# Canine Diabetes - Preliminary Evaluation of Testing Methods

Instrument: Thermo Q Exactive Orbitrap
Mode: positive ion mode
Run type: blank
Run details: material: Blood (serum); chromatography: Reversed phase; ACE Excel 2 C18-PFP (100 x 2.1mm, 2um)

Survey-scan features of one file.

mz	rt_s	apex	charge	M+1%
153.0891	3	2.5e5	-	-
143.0677	3	2.1e5	-	-
127.0721	3	7.8e5	-	-
129.0404	3	5.1e5	-	-
126.0772	3	3.5e5	-	-
132.1017	3	3.0e5	-	-
286.8909	3	1.9e5	-	-
116.5291	3	1.5e5	-	-
85.0508	3	1.4e5	-	-
84.0558	3	1.0e5	-	-
200.9954	4	7.2e5	-	-
155.9738	4	6.2e5	-	-
92.5031	4	3.9e5	-	-
103.0864	4	3.3e5	-	-
165.1132	4	3.1e5	-	-
142.9910	4	3.0e5	-	-
97.0760	4	2.9e5	-	-
196.0033	4	2.6e5	-	-
115.0863	4	1.8e5	-	-
88.0504	4	1.7e5	-	-
126.0659	4	1.6e5	-	-
130.0348	4	1.6e5	-	-
93.0041	4	1.6e5	-	-
209.9456	4	1.5e5	-	-
151.0975	4	1.3e5	-	-
93.5031	4	1.2e5	-	-
100.0138	4	7.4e5	-	-
140.9955	4	7.2e5	-	-
120.0148	4	6.7e5	-	-
242.2836	4	6.1e5	-	-
228.0068	4	5.5e5	-	-
78.9988	4	5.3e5	-	-
91.0056	4	5.2e5	-	-
166.0971	4	4.4e5	-	-
254.9145	4	4.2e5	-	-
118.0278	4	3.5e5	-	-
159.9823	4	3.4e5	-	-
125.0818	4	2.9e5	-	-
241.8830	4	2.6e5	-	-
87.0553	4	2.5e5	-	-
70.9911	4	2.4e5	-	-
79.9964	4	2.2e5	-	-
114.5179	4	1.8e5	-	-
281.9129	4	1.7e5	-	-
190.9780	4	1.2e5	-	-
100.1119	4	1.2e5	-	-
132.0353	4	7.5e5	-	-
148.4741	4	6.9e5	-	-
91.0085	4	6.5e5	-	-
77.5001	4	6.4e5	-	-
113.5181	4	5.9e5	-	-
105.0421	4	5.8e5	-	-
133.5298	4	5.3e5	-	-
163.9907	4	5.1e5	-	-
205.0167	4	4.6e5	-	-
133.0329	4	4.3e5	-	-
145.9539	4	3.6e5	-	-
185.9824	4	3.4e5	-	-
327.9173	4	3.3e5	-	-
122.9639	4	3.2e5	-	-
122.0964	4	3.2e5	-	-
117.5293	4	2.5e5	-	-
125.0708	4	2.4e5	-	-
143.0811	4	2.3e5	-	-
137.9978	4	2.3e5	-	-
119.5227	4	2.3e5	-	-
115.9640	4	2.1e5	-	-
223.0142	4	1.9e5	-	-
147.9757	4	1.7e5	-	-
259.8935	4	1.2e5	-	-
154.4853	4	7.6e5	-	-
153.9929	4	7.4e5	-	-
152.9946	4	7.1e5	-	-
105.5197	4	5.5e5	-	-
137.9874	4	5.5e5	-	-
107.5173	4	5.1e5	-	-
196.0165	4	4.4e5	-	-
82.5371	4	4.2e5	-	-
168.9874	4	4.1e5	-	-
138.4951	4	3.9e5	-	-
234.9559	4	3.8e5	-	-
300.9201	4	3.8e5	-	-
201.9905	4	3.6e5	-	-
163.4907	4	3.6e5	-	-
271.9155	4	3.3e5	-	-
78.5004	4	2.9e5	-	-
96.5144	4	2.8e5	-	-
126.0913	4	2.4e5	-	-
96.9605	4	2.3e5	-	-
190.9929	4	2.2e5	-	-
108.0809	4	1.9e5	-	-
326.9196	4	1.8e5	-	-
108.0153	4	1.5e5	-	-
142.9772	4	1.1e5	-	-
138.0910	4	9.8e4	-	-
195.9930	4	7.4e5	-	-
116.5240	4	7.0e5	-	-
167.9982	4	5.1e5	-	-
149.9876	4	4.5e5	-	-
119.0134	4	3.4e5	-	-
108.0228	4	3.0e5	-	-
131.0221	4	1.8e5	-	-
178.9903	4	1.6e5	-	-
193.5036	4	1.6e5	-	-
152.4773	4	1.4e5	-	-
126.9718	5	3.7e5	-	-
125.5294	5	3.6e5	-	-
162.0013	5	1.3e5	-	-
218.9835	5	1.2e5	-	-
193.9886	5	1.1e5	-	-
169.9972	5	1.6e5	-	-
72.0808	5	1.1e5	-	-
90.9766	5	2.7e5	-	-
86.0236	5	1.1e5	-	-
226.9742	5	9.8e4	-	-
211.0019	5	1.1e5	-	-
75.0553	5	9.5e4	-	-
172.9767	6	3.0e5	-	-
124.0395	6	2.1e5	-	-
113.0345	6	2.2e5	-	-
104.1069	6	2.1e5	-	-
80.0495	6	2.0e5	-	-
156.1017	6	1.6e5	-	-
217.9977	6	1.1e5	-	-
114.0732	7	2.1e5	-	-
170.1172	7	9.8e4	-	-
84.0444	7	2.2e5	-	-
76.0393	7	1.5e5	-	-
97.0396	7	2.0e5	-	-
72.0444	8	1.6e5	-	-
161.0497	8	1.4e5	-	-
120.0387	8	1.1e5	-	-
142.0861	8	2.4e5	-	-
163.0453	8	1.6e5	-	-
102.0629	8	4.5e5	-	-
144.1016	8	1.7e5	-	-
108.0444	8	2.5e5	-	-
121.0646	8	2.4e5	-	-
116.0785	9	6.3e5	-	-
157.1584	9	2.6e5	-	-
120.0441	9	1.1e5	-	-
97.0648	9	7.7e5	-	-
141.1271	9	7.1e5	-	-
128.1069	9	1.9e5	-	-
98.0601	9	2.1e5	-	-
101.0960	9	1.4e5	-	-
123.0552	9	1.4e5	-	-
140.1068	9	1.3e5	-	-
140.1147	9	1.1e5	-	-
131.9740	9	1.8e5	-	-
83.0491	9	4.4e5	-	-
110.1044	9	9.9e4	-	-
149.1322	9	9.6e4	-	-
85.0284	10	7.2e5	-	-
95.0855	10	6.2e5	-	-
94.0651	10	1.5e5	-	-
83.0855	10	4.4e5	-	-
130.0862	10	3.7e5	-	-
169.1583	10	2.8e5	-	-
126.0548	10	2.1e5	-	-
91.5423	10	9.3e4	-	-
157.0857	10	7.1e5	1	10
185.1532	10	6.7e5	-	-
123.1167	10	5.8e5	1	11
153.0907	10	5.3e5	-	-
153.1271	10	5.3e5	-	-
86.0600	10	4.6e5	-	-
155.1427	10	4.3e5	1	13
117.0908	10	2.9e5	-	-
122.0600	10	2.4e5	-	-
171.1739	10	2.4e5	-	-
151.1115	10	1.6e5	-	-
96.0024	10	1.3e5	-	-
213.1481	10	1.0e5	-	-
130.0940	10	4.7e5	-	-
71.0492	10	3.8e5	-	-
112.0756	10	2.8e5	-	-
112.0392	10	2.7e5	-	-
94.0054	11	3.8e5	-	-
89.0597	11	2.7e5	-	-
95.0491	11	1.6e5	-	-
81.0699	11	5.8e5	-	-
116.0705	11	5.6e5	-	-
102.0548	11	4.9e5	-	-
99.0552	11	2.9e5	-	-
115.0576	11	1.1e5	-	-
90.0550	11	3.6e5	-	-
117.0545	11	7.7e5	1	7
116.1068	11	2.8e5	-	-
167.1427	11	2.6e5	-	-
131.0701	11	5.7e5	-	-
137.1323	11	2.6e5	-	-
115.0501	11	2.1e5	-	-
185.1895	11	1.6e5	-	-
171.1012	12	4.6e5	-	-
88.0393	12	3.9e5	-	-
100.0756	12	3.2e5	-	-
123.0803	12	3.0e5	-	-
126.0991	12	1.7e5	-	-
160.0965	12	1.4e5	-	-
143.0701	12	7.6e5	1	7
107.0490	12	2.7e5	-	-
128.1147	12	1.3e5	-	-
130.1225	12	1.1e5	-	-
176.9715	12	4.2e5	-	-
186.9558	12	3.5e5	-	-
113.5286	12	1.1e5	-	-
122.0366	12	1.1e5	-	-
125.0596	12	6.9e5	-	-
100.0392	12	3.8e5	-	-
97.1011	12	2.6e5	-	-
181.1582	12	1.1e5	-	-
158.1254	12	2.0e5	-	-
151.1478	12	1.3e5	-	-
136.0756	12	9.6e4	-	-
121.1010	13	2.2e5	-	-
183.1739	13	1.7e5	-	-
139.0752	13	7.5e5	-	-
149.0360	13	2.5e5	-	-
73.0648	13	1.1e5	-	-
87.0804	13	1.0e5	-	-
107.0854	13	2.0e5	-	-
172.1409	13	1.4e5	-	-
103.0389	13	3.4e5	-	-
145.0856	13	2.8e5	-	-
109.0647	13	2.4e5	-	-
159.1013	13	2.3e5	-	-
128.0780	13	1.5e5	-	-
158.0809	13	1.4e5	-	-
174.1122	13	1.4e5	-	-
142.9617	13	1.3e5	-	-
145.0492	13	1.2e5	-	-
188.1277	13	1.1e5	-	-
204.9664	13	1.0e5	-	-
111.0439	14	5.2e5	-	-
115.0389	14	5.0e5	-	-
169.1219	14	4.5e5	-	-
167.1059	14	3.2e5	-	-
173.1169	14	1.6e5	-	-
135.0205	14	1.4e5	-	-
183.1012	14	1.3e5	-	-
101.0345	14	1.2e5	-	-
174.1485	14	9.2e4	-	-
129.0546	14	7.6e5	-	-
128.0704	14	4.9e5	-	-
183.1375	14	2.5e5	-	-
133.0415	14	1.0e5	-	-
163.0516	14	1.3e5	-	-
200.9718	14	1.3e5	-	-
103.0752	14	2.7e5	-	-
127.0389	14	2.6e5	-	-
199.1324	14	1.6e5	-	-
148.0390	14	1.2e5	-	-
135.0802	14	9.6e4	-	-
213.1843	15	1.8e5	-	-
197.1531	15	1.6e5	-	-
173.0798	15	1.2e5	-	-
114.0913	15	2.7e5	-	-
185.1168	15	2.7e5	-	-
159.1376	15	1.4e5	-	-
93.0699	15	1.2e5	-	-
102.0912	16	7.5e5	-	-
199.1687	16	4.1e5	-	-
116.0525	16	2.3e5	-	-
137.0959	16	2.2e5	-	-
125.0233	16	1.6e5	-	-
131.1064	16	2.6e5	-	-
155.0701	16	2.5e5	-	-
145.1220	16	2.5e5	-	-
113.0233	16	2.3e5	-	-
169.0856	16	2.0e5	-	-
118.0498	16	1.7e5	-	-
145.9538	16	1.2e5	-	-
120.0555	16	9.6e4	-	-
227.1999	16	9.4e4	-	-
187.1326	16	1.0e5	-	-
215.1637	16	9.9e4	-	-
141.0545	16	2.4e5	-	-
144.0652	16	2.0e5	-	-
104.0341	16	1.8e5	-	-
135.1166	16	1.5e5	-	-
73.0284	17	1.5e5	-	-
103.0501	17	1.9e5	-	-
159.0649	17	1.2e5	-	-
130.0497	17	2.2e5	-	-
157.9927	18	1.2e5	-	-
89.0345	18	2.4e5	-	-
132.0653	18	1.1e5	-	-
120.0766	19	1.7e5	-	-
177.9794	20	3.6e5	-	-
161.9689	20	2.1e5	-	-
124.0391	20	1.6e5	-	-
123.0441	23	3.0e5	-	-
124.0391	26	1.3e5	-	-
124.0390	27	1.3e5	-	-
124.0392	29	1.3e5	-	-
167.9768	30	1.3e5	-	-
124.0391	33	1.3e5	-	-
195.0874	33	1.3e5	-	-
116.9661	33	2.6e5	-	-
149.9401	33	1.4e5	-	-
163.9645	33	1.1e5	-	-
153.9555	33	1.0e5	-	-
164.9478	34	1.3e5	-	-
100.9315	34	1.2e5	-	-
136.9530	34	7.3e5	-	-
139.9631	34	4.4e5	-	-
157.9736	34	2.9e5	-	-
135.9452	34	2.2e5	-	-
179.0602	34	1.6e5	-	-
124.0390	34	1.3e5	-	-
187.9640	34	1.0e5	-	-
138.0339	35	7.4e5	-	-
161.0497	35	6.1e5	-	-
147.0345	35	1.2e5	-	-
225.9952	35	1.0e5	-	-
172.0180	35	4.8e5	-	-
198.0003	35	3.9e5	-	-
174.9845	35	3.4e5	-	-
166.0287	35	4.3e5	-	-
207.9847	35	2.1e5	-	-
124.0185	35	1.8e5	-	-
171.1483	35	1.6e5	-	-
204.0270	35	1.3e5	-	-
134.0027	35	2.4e5	-	-
106.5389	36	1.4e5	-	-
116.9755	36	1.2e5	-	-
91.5423	36	1.4e5	-	-
153.9482	36	3.3e5	-	-
184.9688	36	3.3e5	-	-
144.9919	36	2.9e5	1	20
97.5336	36	2.7e5	-	-
190.0020	36	2.4e5	-	-
83.5358	36	1.8e5	-	-
102.5181	36	1.3e5	-	-
116.5282	36	1.0e5	-	-
108.5363	36	7.7e5	-	-
122.0191	36	7.0e5	-	-
151.9494	36	5.2e5	-	-
102.5354	36	3.2e5	-	-
203.0333	36	3.0e5	-	-
169.9598	36	2.7e5	-	-
81.0142	36	2.3e5	-	-
91.5237	36	2.1e5	-	-
99.0032	36	2.0e5	-	-
187.9864	36	1.7e5	-	-
82.0222	36	1.6e5	-	-
149.0022	36	1.6e5	-	-
90.0197	36	1.6e5	-	-
199.0287	36	1.4e5	-	-
88.5207	36	1.2e5	-	-
169.9757	36	1.2e5	-	-
154.4966	36	1.1e5	-	-
273.9541	36	1.1e5	-	-
107.5228	36	9.8e4	-	-
185.0229	36	7.8e5	-	-
97.0284	36	7.4e5	-	-
105.0032	36	7.2e5	1	14
146.0295	36	5.6e5	1	11
167.9630	36	4.8e5	-	-
79.5195	36	3.8e5	-	-
97.9912	36	3.8e5	-	-
91.0243	36	3.0e5	-	-
86.9926	36	2.9e5	-	-
88.5248	36	2.7e5	-	-
126.9979	36	2.7e5	-	-
100.0291	36	2.5e5	-	-
94.0450	36	2.2e5	-	-
118.9838	36	2.1e5	-	-
93.0153	36	2.0e5	-	-
231.9701	36	1.9e5	-	-
106.0078	36	1.8e5	-	-
104.5232	36	1.7e5	-	-
208.9544	36	1.5e5	-	-
139.0178	36	1.5e5	-	-
70.5142	36	1.4e5	-	-
116.0017	36	1.3e5	-	-
144.9470	36	1.3e5	-	-
177.9573	36	1.1e5	-	-
163.0026	36	1.1e5	-	-
111.0390	37	7.5e5	-	-
190.9788	37	4.1e5	-	-
169.0454	37	2.9e5	-	-
192.9758	37	2.5e5	-	-
132.9979	37	2.4e5	-	-
156.0138	37	2.1e5	-	-
171.9585	37	1.8e5	-	-
194.9742	37	1.6e5	-	-
195.9678	37	1.5e5	-	-
83.0372	37	1.5e5	-	-
126.9366	37	1.4e5	-	-
119.0010	37	1.3e5	-	-
104.0303	37	1.1e5	-	-
123.0137	37	1.1e5	-	-
114.4973	37	1.1e5	-	-
174.0244	37	1.0e5	-	-
100.5291	37	1.1e5	-	-
232.9275	37	3.2e5	-	-
214.9168	37	2.5e5	-	-
255.9436	37	1.8e5	-	-
